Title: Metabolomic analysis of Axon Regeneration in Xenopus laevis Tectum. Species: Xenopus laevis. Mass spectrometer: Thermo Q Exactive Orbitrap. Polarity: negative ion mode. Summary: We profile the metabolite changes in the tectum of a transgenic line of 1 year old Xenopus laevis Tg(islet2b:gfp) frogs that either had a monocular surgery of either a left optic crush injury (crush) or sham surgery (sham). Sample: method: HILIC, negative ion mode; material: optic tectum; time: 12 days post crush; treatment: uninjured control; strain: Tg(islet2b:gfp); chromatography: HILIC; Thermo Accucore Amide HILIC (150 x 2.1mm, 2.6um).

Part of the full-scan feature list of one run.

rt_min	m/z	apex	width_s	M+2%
5.63	270.1200	1.5e4	8	-
5.66	196.9466	1.7e5	20	-
5.66	135.0749	1.5e5	6	-
5.66	244.9684	9.4e4	20	-
5.66	172.0916	8.9e4	9	-
5.66	188.9492	8.0e4	4	-
5.66	133.9227	7.6e4	5	-
5.66	255.0724	7.2e4	13	-
5.66	241.9738	4.6e4	7	-
5.66	186.9177	3.8e4	13	-
5.66	172.9852	3.5e4	8	-
5.66	127.0004	3.2e4	7	-
5.66	159.9463	2.1e4	8	-
5.66	188.9416	1.7e4	12	-
5.66	202.9287	1.7e4	9	-
5.66	172.0961	1.6e4	5	-
5.68	185.0757	6.9e4	15	-
5.68	172.9406	1.7e4	5	-
5.68	309.0236	1.3e4	9	-
5.68	270.0916	1.0e4	6	-
5.72	160.0607	1.1e4	6	-
5.72	165.0397	9.2e3	10	-
5.73	193.0349	1.3e4	13	-
5.73	87.7167	1.1e4	5	-
5.75	132.9225	2.2e5	6	-
5.75	136.8908	1.0e5	7	-
5.75	135.0291	9.7e4	9	-
5.75	189.9207	7.3e4	7	-
5.75	207.0507	1.9e4	16	-
5.80	82.9707	2.3e5	14	-
5.80	102.9557	1.6e5	7	-
5.82	99.9247	2.7e5	12	-
5.82	264.9348	4.7e4	21	-
5.82	186.9177	3.0e4	20	-
5.82	338.8675	1.2e4	12	-
5.82	196.0224	9.9e3	15	-
5.84	280.9088	3.0e4	10	-
5.84	223.0498	1.9e4	19	-
5.84	160.9177	1.3e4	6	-
5.84	213.0710	1.0e4	12	-
5.86	132.9225	1.5e5	4	-
5.86	131.9147	1.5e5	4	-
5.86	296.9409	1.0e4	9	-
5.87	348.8963	1.6e4	22	-
5.89	180.9725	1.6e5	17	-
5.89	248.9607	3.8e4	16	-
5.89	254.9059	2.2e4	18	-
5.89	172.9573	1.6e4	17	-
5.89	332.9224	1.6e4	19	-
5.91	105.0182	1.5e5	10	-
5.91	242.9436	1.2e4	24	-
5.93	190.9281	3.3e5	3	-
5.93	215.0326	2.3e5	4	33
5.93	180.8992	2.0e5	3	-
5.93	170.8703	1.3e5	3	-
5.93	221.0528	1.3e5	5	-
5.93	162.8385	1.0e5	3	-
5.93	172.8673	8.8e4	3	-
5.93	182.8962	6.6e4	3	-
5.93	235.9261	6.0e4	7	-
5.93	82.9529	5.3e4	6	-
5.93	130.9568	4.6e4	9	-
5.93	258.9162	4.4e4	3	-
5.93	204.9438	2.8e4	3	-
5.93	179.9022	2.8e4	10	-
5.93	231.9317	2.3e4	10	-
5.93	272.0095	2.0e4	3	-
5.93	285.9090	1.5e4	3	-
5.93	244.0959	1.5e4	9	-
5.93	257.9193	1.4e4	10	-
5.93	274.8904	1.4e4	3	-
5.93	124.0064	1.2e4	26	-
5.93	169.8734	1.0e4	10	-
5.94	231.0817	3.0e5	17	-
5.94	179.0556	1.8e5	15	-
5.94	186.1032	1.4e5	10	-
5.94	138.8593	7.0e4	3	-
5.94	185.0758	6.8e4	4	-
5.94	146.9378	5.4e4	3	-
5.94	282.0382	5.3e4	4	-
5.94	172.0833	4.5e4	4	-
5.94	245.0435	4.3e4	10	-
5.94	223.0499	4.2e4	10	-
5.94	91.0116	2.8e4	4	-
5.94	91.0255	2.7e4	4	-
5.94	249.9420	2.2e4	12	-
5.94	326.9041	1.7e4	4	-
5.94	156.0560	1.6e4	4	-
5.94	185.0215	1.6e4	17	-
5.94	276.0180	1.4e4	4	-
5.94	275.0076	1.4e4	10	-
5.94	181.8994	1.3e4	9	-
5.94	224.0773	1.3e4	10	-
5.94	150.9408	1.1e4	8	-
5.94	91.0150	1.1e4	5	-
5.94	342.8778	9.8e3	5	-
5.94	323.0601	9.6e3	10	-
5.94	159.8687	9.6e3	13	-
5.94	233.9468	9.4e3	10	-
5.96	92.0058	3.8e5	7	-
5.98	196.9466	8.4e4	6	-
6.00	80.9736	3.7e5	13	-
6.00	89.0233	3.5e5	10	-
6.00	102.9557	1.6e5	7	-
6.00	218.9632	5.5e4	16	-
6.00	170.9436	3.5e4	20	-
6.01	215.0326	1.9e5	6	-
6.01	180.9725	1.5e5	4	-
6.01	82.9707	1.5e5	9	-
6.01	221.0528	1.2e5	5	-
6.01	157.0111	8.5e4	15	-
6.01	128.0343	6.4e4	6	-
6.01	185.0758	6.1e4	4	-
6.01	135.0290	5.3e4	6	-
6.01	262.1201	4.4e4	8	-
6.01	254.1248	2.6e4	9	-
6.01	381.1606	2.2e4	7	28
6.01	250.1119	2.2e4	12	36
6.01	230.0784	2.0e4	16	-
6.01	222.0802	1.8e4	10	-
6.01	208.9343	1.7e4	6	-
6.01	236.0960	1.6e4	10	-
6.01	238.9318	1.6e4	18	-
6.01	157.8704	1.6e4	10	-
6.01	91.0255	1.5e4	4	-
6.01	254.7629	1.4e4	8	-
6.01	247.0406	1.3e4	9	-
6.01	391.1895	1.1e4	5	-
6.01	222.7904	1.1e4	4	-
6.01	316.9483	1.0e4	17	-
6.03	116.9274	1.7e5	3	-
6.03	269.0883	7.1e4	12	-
6.03	275.1085	3.7e4	8	-
6.03	172.0839	1.9e4	8	-
6.03	299.0696	1.7e4	10	-
6.03	299.0988	1.6e4	8	-
6.03	206.0126	1.6e4	14	-
6.03	172.0925	1.2e4	9	-
6.05	82.9529	8.6e4	6	-
6.05	155.8734	6.8e4	12	-
6.05	258.9162	5.1e4	4	-
6.05	148.0066	4.4e4	6	-
6.05	157.8718	2.6e4	10	-
6.05	135.9701	2.5e4	6	-
6.05	248.8872	2.4e4	4	-
6.05	68.9945	2.0e4	17	-
6.05	274.8904	1.3e4	5	-
6.05	178.9037	1.2e4	8	-
6.05	250.8843	9.5e3	9	-
6.07	164.8354	3.2e5	6	-
6.07	190.9280	3.0e5	6	-
6.07	180.8991	2.4e5	4	30
6.07	138.8592	1.3e5	6	-
6.07	123.9011	1.3e5	6	-
6.07	158.9903	1.0e5	25	-
6.07	92.0059	9.8e4	5	-
6.07	126.8800	5.9e4	8	-
6.07	146.9378	5.2e4	6	-
6.07	174.8643	4.4e4	6	-
6.07	256.0497	4.0e4	9	27
6.07	125.8981	3.8e4	7	44
6.07	128.8771	3.7e4	5	-
6.07	166.8325	3.5e4	5	-
6.07	84.9500	3.0e4	10	-
6.07	204.9438	2.8e4	6	-
6.07	184.8860	2.5e4	5	-
6.07	168.8748	2.3e4	8	-
6.07	188.9327	2.0e4	5	-
6.07	421.2272	1.6e4	7	-
6.07	186.8830	1.5e4	8	-
6.07	386.0751	1.0e4	6	-
6.07	307.9611	1.0e4	5	-
6.07	305.9636	9.3e3	13	-
6.08	136.8611	1.2e5	17	-
6.08	158.8460	7.0e4	6	-
6.08	197.8894	1.3e4	6	-
6.08	238.8582	1.3e4	8	-
6.08	336.8592	1.1e4	5	-
6.10	197.8075	6.6e4	4	-
6.10	205.8393	4.4e4	5	-
6.10	82.9707	4.3e4	3	-
6.10	207.8364	4.1e4	4	-
6.10	199.8046	3.1e4	5	-
6.10	186.1031	2.5e4	4	-
6.10	209.8335	1.5e4	4	-
6.10	217.8654	1.2e4	6	-
6.10	255.8223	1.2e4	4	-
6.10	257.8194	1.2e4	6	-
6.12	221.8004	1.1e5	6	-
6.12	223.7984	1.0e5	6	-
6.12	187.8605	9.1e4	5	-
6.12	125.8993	6.1e4	7	-
6.12	225.7956	5.9e4	6	-
6.12	195.8104	5.8e4	5	-
6.12	189.8576	5.7e4	4	-
6.12	82.9529	3.8e4	6	-
6.12	134.8617	3.7e4	8	-
6.12	178.8149	2.5e4	8	-
6.12	215.8682	2.4e4	6	-
6.12	176.8167	2.3e4	8	-
